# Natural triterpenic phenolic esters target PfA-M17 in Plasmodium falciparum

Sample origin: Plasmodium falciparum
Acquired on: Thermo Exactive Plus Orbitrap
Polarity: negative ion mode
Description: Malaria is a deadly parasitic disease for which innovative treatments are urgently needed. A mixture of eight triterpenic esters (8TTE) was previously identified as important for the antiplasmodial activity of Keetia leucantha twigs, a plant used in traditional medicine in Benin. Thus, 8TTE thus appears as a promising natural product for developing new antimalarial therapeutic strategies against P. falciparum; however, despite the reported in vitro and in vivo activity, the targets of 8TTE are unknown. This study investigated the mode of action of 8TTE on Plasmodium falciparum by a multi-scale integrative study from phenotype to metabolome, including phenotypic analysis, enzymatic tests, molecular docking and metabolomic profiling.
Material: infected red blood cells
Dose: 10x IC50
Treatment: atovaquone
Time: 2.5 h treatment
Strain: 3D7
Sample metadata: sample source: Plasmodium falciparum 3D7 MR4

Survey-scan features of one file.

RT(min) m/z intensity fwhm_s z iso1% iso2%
15.40 290.160 9.4e5 8 1 16 -
15.40 244.191 5.8e5 11 1 21 -
15.41 506.009 1.5e6 7 - - -
15.41 182.988 6.4e5 21 - - -
15.41 617.582 5.5e5 9 2 52 -
15.41 390.249 5.3e5 16 1 23 -
15.42 366.927 1.0e6 9 - - -
15.43 226.144 3.6e6 4 1 13 -
15.43 200.092 1.3e6 6 1 10 -
15.43 527.968 9.4e5 18 1 11 -
15.43 292.176 7.9e5 9 - - -
15.44 306.191 4.9e6 8 1 16 -
15.44 286.165 2.2e6 9 1 17 -
15.44 296.186 2.2e6 7 1 17 -
15.44 406.280 1.2e6 17 1 27 -
15.44 401.014 9.1e5 6 1 13 -
15.44 155.127 6.9e5 9 - - -
15.45 325.601 8.6e5 6 2 26 -
15.46 238.071 7.9e5 6 1 13 -
15.46 505.971 7.7e5 3 - - -
15.46 230.139 6.9e5 7 1 13 -
15.47 350.217 5.9e5 31 1 20 -
15.49 174.113 3.1e6 3 - - -
15.49 334.223 1.0e6 12 1 20 -
15.49 427.122 6.0e5 7 2 37 -
15.51 282.147 4.7e6 15 1 13 32
15.51 289.165 1.8e6 31 - - -
15.51 195.149 1.2e6 6 1 11 -
15.52 332.207 6.6e5 9 1 20 -
15.52 357.275 5.8e5 21 1 22 -
15.52 386.254 9.6e5 8 1 20 -
15.52 490.996 9.1e5 6 - - -
15.52 430.119 7.3e5 13 1 19 -
15.53 533.415 1.6e6 6 1 32 5
15.53 501.334 7.5e5 7 1 26 -
15.53 411.394 7.4e5 10 1 25 -
15.55 461.359 5.3e5 22 1 27 -
15.56 520.002 5.3e5 7 1 13 -
15.58 343.259 2.1e6 11 1 20 -
15.58 395.290 1.4e6 11 1 23 -
15.58 392.264 8.5e5 18 1 21 -
15.59 300.253 2.2e6 9 1 18 -
15.59 402.249 6.9e5 31 1 24 -
15.59 416.264 6.4e5 6 1 21 -
15.59 316.212 6.3e5 21 1 18 -
15.61 264.136 6.1e5 13 1 15 -
15.62 254.066 1.1e6 5 1 13 -
15.62 346.606 6.5e5 6 2 31 -
15.64 258.134 6.9e5 7 1 12 -
15.66 385.306 6.0e5 11 1 21 -
15.66 428.130 5.8e5 6 2 39 -
15.66 545.416 5.2e5 13 1 31 -
15.67 298.238 4.5e6 7 1 17 2
15.68 288.144 9.5e5 7 1 14 -
15.70 577.769 9.3e5 6 2 58 -
15.74 533.416 1.6e6 8 1 29 6
15.74 355.259 1.2e6 9 1 21 -
15.74 509.745 8.2e5 6 2 52 -
15.74 335.210 5.4e5 9 1 18 34
15.75 359.254 2.7e6 9 1 23 -
15.80 420.259 1.4e6 8 1 22 3
15.80 271.202 1.0e6 7 1 16 -
15.81 474.672 5.2e5 6 2 44 -
15.82 256.227 3.5e6 7 1 16 1
15.82 401.337 1.2e6 24 - - -
15.85 371.059 6.9e5 5 1 20 -
15.86 272.222 2.0e6 7 1 16 -
15.88 433.291 8.2e5 6 1 24 -
15.93 462.191 5.3e5 27 1 20 -
15.94 761.355 8.2e5 6 1 38 -
15.94 514.227 5.2e5 6 2 53 -
15.95 532.185 1.6e6 6 2 55 -
15.95 399.322 1.4e6 13 1 23 -
15.95 382.549 6.0e5 6 2 27 -
15.95 766.106 5.7e5 6 1 25 -
15.97 535.083 3.1e6 6 2 40 -
15.98 404.264 1.7e6 7 1 22 3
16.02 286.165 1.3e6 9 1 16 -
16.02 260.186 9.4e5 18 1 14 -
16.02 449.286 7.7e5 6 1 23 -
16.04 356.207 1.1e6 8 1 19 -
16.05 270.207 3.3e6 8 1 16 1
16.07 300.217 1.2e6 9 1 17 -
16.09 268.227 1.4e6 8 1 16 -
16.09 254.212 1.3e6 6 1 16 -
16.09 264.244 7.9e5 12 1 20 -
16.09 304.176 5.8e5 9 1 14 -
16.11 261.133 3.3e6 6 1 13 1
16.12 351.264 7.0e5 8 1 21 -
16.13 343.259 2.1e6 13 1 20 2
16.13 374.254 1.2e6 8 1 21 4
16.15 443.348 1.6e6 8 1 27 4
16.15 388.270 1.5e6 9 1 21 2
16.17 319.212 5.3e6 6 1 17 1
16.17 327.197 7.6e5 5 1 15 -
16.18 474.306 6.1e5 6 1 27 -
16.19 314.197 1.8e6 8 1 17 -
16.19 808.116 1.5e6 6 1 28 5
16.19 403.554 1.3e6 6 2 29 -
16.19 389.301 8.7e5 7 1 23 -
16.22 517.421 1.6e6 12 1 31 6
16.22 386.254 5.3e5 22 1 22 -
16.23 273.181 1.0e6 8 1 15 -
16.24 256.227 1.2e6 9 1 17 -
16.24 432.259 1.0e6 7 1 22 -
16.24 372.238 5.6e5 8 1 20 -
16.27 515.405 9.4e5 17 1 31 -
16.27 272.150 6.1e5 9 1 15 10
16.27 486.689 5.8e5 8 2 42 -
16.29 274.165 4.9e6 10 1 14 1
16.31 357.311 4.7e6 13 1 22 2
16.31 393.288 1.1e6 10 1 23 27
16.31 445.698 6.6e5 6 2 43 -
16.31 355.296 6.4e5 10 1 21 8
16.31 383.291 6.3e5 26 - - -
16.31 415.317 5.5e5 38 1 24 -
16.35 296.186 9.3e5 8 1 17 -
16.36 290.196 1.0e6 15 1 15 -
16.38 533.416 1.4e6 9 1 29 5
16.38 258.170 3.5e6 9 1 15 -
16.39 505.348 9.3e5 6 1 28 5
16.41 268.227 3.4e6 7 1 17 1
16.41 476.369 2.3e6 9 1 27 3
16.41 402.249 6.1e5 12 1 23 -
16.42 431.275 1.5e6 6 1 23 3
16.42 306.191 1.5e6 9 1 16 -
16.42 461.286 1.3e6 5 1 22 -
16.42 359.124 1.2e6 6 1 20 -
16.43 282.147 4.4e6 11 1 13 31
16.43 350.218 8.5e5 13 1 19 -
16.43 501.334 7.7e5 6 1 26 -
16.44 401.265 6.1e5 9 1 24 -
16.45 270.243 1.9e6 9 1 18 -
16.46 270.170 7.0e5 12 1 14 36
16.48 285.254 6.3e5 13 1 19 -
16.49 287.197 5.4e6 9 1 16 1
16.49 387.286 1.0e6 10 1 24 -
16.49 345.275 7.4e5 19 1 20 -
16.49 315.228 5.3e5 13 1 17 -
16.50 447.307 1.5e6 6 1 24 3
16.51 263.152 8.8e5 10 1 12 34
16.51 763.361 7.6e5 6 1 41 11
16.53 628.647 9.5e5 9 2 66 -
16.53 302.160 6.7e5 8 1 14 -
16.53 296.222 6.2e5 8 1 18 -
16.58 274.165 4.3e6 9 1 15 -
16.58 259.165 2.1e6 12 1 13 -
16.58 314.197 2.1e6 9 1 18 -
16.59 279.207 5.5e5 8 1 18 -
16.64 344.243 5.9e5 9 1 17 -
16.65 892.403 2.1e6 7 1 46 12
16.66 286.202 7.7e5 9 1 17 -
16.67 266.175 5.8e5 8 1 16 -
16.69 459.306 2.4e6 7 1 26 4
16.69 440.312 5.8e5 7 1 25 -
16.70 548.435 9.1e5 10 - - -
16.71 425.265 7.2e5 5 1 24 -
16.72 278.175 9.5e5 9 1 18 -
16.72 528.437 8.4e5 9 1 30 5
16.73 513.389 6.5e5 6 1 28 -
16.74 547.431 2.9e6 10 - - -
16.74 362.271 6.5e5 9 - - -
16.75 432.180 2.1e6 6 1 19 4
16.75 272.186 1.2e6 15 1 16 -
16.75 302.196 1.1e6 20 1 14 -
16.75 457.291 6.4e5 6 1 26 -
16.75 300.244 5.2e5 3 1 24 -
16.76 545.416 7.8e5 7 1 31 -
16.76 300.246 7.4e5 4 1 17 -
16.78 289.165 1.5e6 14 1 15 -
16.80 343.259 3.3e6 10 1 20 2
16.84 294.111 5.8e5 6 1 12 29
16.87 335.210 1.0e6 10 1 16 31
16.87 332.260 1.0e6 7 - - -
16.87 260.186 7.5e5 9 1 17 -
16.87 559.394 6.6e5 12 1 35 -
16.88 261.133 3.1e6 7 1 13 -
16.88 533.415 5.8e5 7 1 32 -
16.89 250.180 6.5e5 8 1 17 -
16.89 299.234 5.9e5 14 1 17 -
16.89 586.478 5.3e5 6 1 40 -
16.90 359.290 4.6e6 8 1 21 2
16.90 299.270 1.7e6 8 1 7 -
16.90 300.244 6.1e5 2 1 17 -
16.90 405.281 5.4e5 9 1 17 -
16.91 600.494 1.6e6 8 1 33 -
16.93 601.514 2.1e6 6 1 37 9
16.95 284.186 2.3e6 8 1 17 -
16.95 286.165 1.9e6 8 1 16 -
16.96 459.379 4.8e6 7 1 27 4
16.96 445.363 7.8e5 8 1 27 -
16.96 314.269 6.7e5 8 1 19 -
16.97 544.431 7.7e5 7 1 31 -
16.97 301.175 5.8e5 10 - - -
16.98 330.227 6.1e5 20 1 20 -
16.99 303.191 6.5e5 13 1 16 -
17.01 270.207 1.1e6 10 1 17 -
17.04 529.420 3.3e6 8 1 31 5
17.04 387.285 1.8e6 9 1 23 3
17.05 397.306 3.2e6 14 1 25 2
17.06 258.134 4.7e6 6 1 13 1
17.07 316.212 2.7e6 12 1 17 -
17.07 487.301 1.1e6 6 1 24 -
17.08 499.410 5.0e6 8 1 31 5
17.08 264.136 1.4e6 16 1 13 36
17.08 284.258 9.5e5 8 1 21 -
17.08 388.269 5.9e5 17 1 23 -
17.09 493.363 1.1e6 7 1 32 -
17.09 252.196 9.4e5 7 - - -
17.10 423.322 9.7e5 8 1 25 -
17.11 457.327 6.6e5 8 1 29 -
17.14 513.389 3.5e6 8 1 31 5
17.14 443.348 1.8e6 10 1 26 4
17.16 531.400 7.2e5 9 1 29 6
17.16 318.191 6.4e5 10 1 18 9
17.17 332.260 1.8e6 13 1 18 4
17.21 344.243 5.8e5 11 1 19 -
17.22 497.395 1.5e6 6 1 30 4
17.22 483.415 1.1e6 6 1 28 5
17.22 492.379 5.8e5 6 1 32 -
17.22 300.217 7.8e5 10 1 16 -
17.25 369.275 5.6e5 8 1 21 -
17.26 353.280 2.0e6 6 1 22 -
17.26 302.160 1.3e6 7 1 16 -
17.27 256.155 3.3e6 7 1 15 -
17.28 290.160 5.7e5 7 1 17 -
17.29 412.269 5.6e5 6 1 22 -
17.31 425.301 1.6e6 7 1 24 -
17.31 420.286 9.7e5 6 1 25 -
17.32 441.296 4.1e6 7 1 26 4
17.32 529.011 1.5e6 6 1 20 5
17.32 427.280 1.2e6 6 1 23 6
17.32 371.254 1.2e6 6 1 19 -
17.33 425.265 3.0e6 5 1 25 3
17.33 459.306 1.6e6 7 1 23 4
17.34 552.437 1.9e6 6 1 36 5
17.34 512.369 1.3e6 6 1 28 5
17.35 399.322 3.6e6 12 1 24 2
17.36 545.343 3.4e6 5 1 30 5
17.37 339.301 7.2e5 13 1 20 -
17.37 260.186 6.0e5 9 1 13 -
17.38 332.207 2.9e6 7 1 17 -
17.38 260.149 1.7e6 6 1 13 -
17.38 368.183 9.7e5 7 1 19 31
17.38 375.277 8.0e5 13 1 22 33
17.38 491.312 6.9e5 5 1 48 -
17.38 627.639 5.8e5 6 2 67 -
17.38 392.228 5.6e5 7 1 20 -
17.39 422.301 1.3e6 5 1 26 -
17.40 401.337 1.5e6 11 1 23 -
17.41 338.197 1.8e6 7 1 19 -
17.42 278.175 2.0e6 7 1 16 -
17.42 353.280 4.0e6 6 1 22 2
17.44 296.186 1.7e6 8 1 17 -
17.44 383.290 8.8e5 23 1 21 -
17.46 284.259 1.4e6 8 1 19 -
17.47 314.196 3.1e6 7 1 16 -
17.47 345.275 7.2e5 20 1 25 -
17.50 428.312 9.6e5 9 1 23 -
17.50 266.212 9.1e5 6 1 20 -
17.52 274.201 5.1e6 8 1 15 2
17.52 332.260 3.1e6 6 1 17 3
17.52 429.368 1.5e6 7 1 27 -
17.52 485.431 1.1e6 5 1 34 -
17.52 356.207 7.7e5 7 1 19 -
17.52 457.400 7.4e5 7 1 29 -
17.52 331.264 6.7e5 6 1 12 78
17.53 385.306 2.0e6 11 1 23 -
17.53 355.223 6.3e5 14 1 22 -
17.54 499.410 4.6e6 5 1 30 6
17.55 284.186 3.9e6 6 1 17 -
17.55 316.212 3.6e6 8 1 18 -
17.55 310.238 5.9e5 6 1 20 -
17.58 282.243 2.0e6 6 1 19 -
17.59 270.207 1.6e6 9 - - -
17.60 258.170 2.3e6 12 1 14 -
17.61 351.264 2.0e6 6 1 21 -
17.61 253.155 8.3e5 6 1 14 -
17.62 316.175 1.3e6 8 1 18 -
17.62 458.275 6.8e5 6 1 26 -
17.63 302.160 8.9e5 7 1 16 -
17.63 278.116 8.4e5 7 1 11 33
17.64 292.176 2.8e6 7 1 15 -
17.64 543.400 1.7e6 5 1 31 5
17.64 529.421 1.0e6 5 1 36 -
17.64 516.389 8.6e5 4 1 28 -
17.64 406.278 7.0e5 5 1 18 -
17.65 601.515 9.1e5 4 1 37 -
17.65 547.431 8.6e5 5 1 33 -
17.65 459.379 5.8e5 5 1 31 -
17.65 545.416 5.6e5 6 1 38 -
17.65 362.271 5.5e5 5 1 16 18
17.66 358.259 6.1e5 6 1 24 -
17.68 527.405 3.4e6 5 1 31 5
17.69 459.306 1.6e6 8 1 21 -
17.69 439.281 1.6e6 6 1 25 -
17.69 441.332 1.4e6 7 1 26 -
17.69 436.317 8.6e5 6 - - -
17.69 522.353 8.1e5 6 1 31 -
17.69 566.452 7.5e5 8 1 36 -
17.69 452.312 6.2e5 5 - - -
17.69 540.364 5.6e5 7 - - -
17.70 457.327 2.3e6 6 1 27 -
17.70 469.327 9.1e5 7 - - -
17.70 636.494 5.7e5 5 1 46 -
17.72 288.162 3.1e6 6 - - -
17.72 308.147 1.7e6 7 1 16 -
17.72 580.431 9.1e5 6 1 34 -
17.72 425.301 7.9e5 7 1 25 -
17.72 467.311 7.7e5 5 1 23 14
17.72 454.326 6.4e5 8 1 25 -
17.72 372.901 6.1e5 180 - - -
17.73 473.322 4.1e6 8 1 26 4
17.73 385.270 3.1e6 8 1 22 -
17.73 350.920 2.7e6 169 - - -
17.73 306.191 2.5e6 19 - - -
17.73 475.277 2.3e6 5 1 27 4
17.73 423.286 1.9e6 6 1 28 -
17.73 424.090 1.3e6 7 1 16 -
17.73 286.165 1.2e6 14 - - -
17.73 300.217 1.2e6 9 1 15 -
17.73 331.172 1.2e6 7 - - -
17.73 515.332 9.3e5 9 1 32 -
17.73 400.233 8.9e5 9 1 22 -
17.73 526.385 8.8e5 10 1 36 -
17.73 470.322 8.7e5 6 1 36 -
17.73 262.121 8.6e5 6 1 14 31
17.73 386.254 8.4e5 7 1 21 -
17.73 513.353 7.9e5 7 1 32 -
17.73 287.165 6.7e5 6 - - -
17.73 497.322 6.6e5 8 1 22 -
17.73 434.302 6.1e5 6 1 29 -
17.73 402.249 5.8e5 11 - - -
17.73 413.352 5.8e5 6 - - -
17.74 344.243 7.0e5 8 1 24 -
17.74 564.436 5.8e5 8 1 37 -
17.76 441.296 1.3e6 8 1 27 -
17.76 525.353 1.2e6 8 1 27 -
17.76 332.169 3.2e6 6 - - -
17.76 456.343 1.6e6 6 1 26 -
17.76 495.307 5.5e5 6 1 28 -
17.77 368.243 6.0e5 8 1 23 -
17.78 268.155 9.0e5 7 1 15 -
17.78 491.312 8.3e5 6 1 32 -
17.78 483.306 6.0e5 12 1 24 -
17.79 308.126 3.9e6 6 1 16 32
17.80 502.349 1.6e6 4 1 24 -
17.80 260.150 1.5e6 6 1 14 -
17.80 271.154 1.5e6 7 - - -
17.80 458.359 7.0e5 5 1 26 -
17.80 446.239 5.3e5 6 1 29 -
17.81 324.181 1.0e6 6 1 20 -
17.81 264.160 1.0e6 6 1 17 -
17.81 432.259 9.1e5 6 1 24 -
17.81 468.343 7.3e5 6 1 27 -
17.81 559.358 5.8e5 11 1 36 -
17.81 510.390 5.8e5 10 1 28 -
17.82 286.201 2.7e6 12 1 17 -
17.82 270.134 1.2e6 5 1 15 -
17.85 486.270 6.0e5 5 1 26 -
17.86 571.358 1.4e6 5 1 32 -
17.86 282.207 1.0e6 7 1 16 -
17.86 411.322 5.7e5 7 1 26 -
17.86 488.285 5.5e5 13 - - -
17.87 353.280 3.2e6 16 1 21 -
17.87 280.191 5.4e5 8 1 18 -
17.89 343.259 2.9e6 13 1 21 -
17.89 282.243 1.3e6 6 1 17 -
17.89 597.410 1.1e6 5 1 29 -
17.90 573.410 1.8e6 6 1 31 -
17.91 533.415 1.4e6 4 1 32 -
17.91 406.278 9.3e5 6 - - -
17.91 547.431 8.3e5 5 1 31 -
17.91 362.271 8.2e5 5 1 17 -
17.92 255.123 2.1e6 5 1 14 -
17.92 459.379 5.5e5 7 1 35 -
17.92 599.462 9.9e5 4 1 30 -
17.92 601.514 9.0e5 4 1 43 -
17.93 529.420 1.8e6 13 1 31 -
17.93 509.431 1.2e6 4 1 30 -
17.93 499.447 7.7e5 9 1 32 -
17.94 517.420 5.4e6 6 1 31 5
17.94 557.415 3.0e6 6 1 30 5
17.94 585.519 2.6e6 4 1 35 8
17.94 543.400 1.9e6 6 1 35 -
17.94 351.032 5.4e5 5 - - -
17.95 266.175 5.2e6 6 1 18 -
17.95 443.384 3.8e6 8 1 27 4
17.95 511.410 3.7e6 7 1 31 -
17.95 541.348 2.0e6 7 1 34 -
17.95 301.212 1.5e6 7 1 14 -
17.95 515.296 1.4e6 8 1 28 -
17.95 289.164 1.4e6 8 - - -
17.95 526.457 1.2e6 7 1 35 -
17.95 568.504 8.0e5 7 - - -
17.95 489.317 7.6e5 8 1 27 -
17.95 583.467 7.2e5 8 - - -
17.95 458.347 6.2e5 8 - - -
17.95 348.163 5.9e5 6 - - -
17.95 482.204 5.5e5 8 - - -
